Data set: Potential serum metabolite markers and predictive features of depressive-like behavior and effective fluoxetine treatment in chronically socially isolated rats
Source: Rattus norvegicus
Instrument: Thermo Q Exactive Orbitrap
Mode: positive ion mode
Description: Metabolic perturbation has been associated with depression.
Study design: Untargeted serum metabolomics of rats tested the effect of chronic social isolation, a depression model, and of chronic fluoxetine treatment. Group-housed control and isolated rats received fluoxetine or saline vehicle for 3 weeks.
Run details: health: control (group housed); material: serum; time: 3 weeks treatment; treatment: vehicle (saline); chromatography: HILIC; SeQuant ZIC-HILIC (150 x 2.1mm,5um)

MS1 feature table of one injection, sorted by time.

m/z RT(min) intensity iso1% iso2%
238.0864 23.94 3.0e4 - -
238.1113 23.94 3.0e4 - -
222.1486 23.94 2.5e4 - -
356.3513 23.94 1.9e4 - -
82.0652 24.11 2.6e4 - -
238.1087 24.23 2.2e4 - -
144.9819 24.28 1.1e6 - -
84.0806 24.28 9.7e5 - -
74.0600 24.28 4.0e5 - -
190.9790 24.28 3.5e5 6 54
114.0912 24.28 3.3e5 - -
60.0558 24.28 3.2e5 - -
61.0286 24.28 2.2e5 - -
69.0447 24.28 1.4e5 - -
100.1119 24.28 1.2e5 - -
110.0599 24.28 1.0e5 - -
204.9946 24.28 9.0e4 - -
206.9914 24.28 5.1e4 - -
146.9891 24.28 2.7e4 - -
182.1385 24.28 2.3e4 - -
101.0610 24.28 2.2e4 - -
152.0996 24.28 2.1e4 - -
286.2368 24.28 2.0e4 - -
149.9523 24.28 1.9e4 - -
194.9747 24.34 1.3e5 - -
413.2651 24.34 3.7e4 - -
208.9902 24.34 3.3e4 - -
132.1016 24.40 4.4e5 - -
83.0575 24.40 3.7e5 - -
114.0660 24.40 2.2e5 - -
165.0958 24.57 2.1e4 - -
84.0573 24.62 4.1e5 - -
238.0267 24.62 3.0e4 - -
388.2529 24.62 1.9e4 - -
104.1068 24.68 1.3e6 - -
64.0159 24.68 7.5e5 - -
132.1017 24.68 4.2e5 - -
83.0577 24.73 3.6e5 6 -
101.0794 24.73 1.8e5 - -
61.0286 24.79 1.5e5 - -
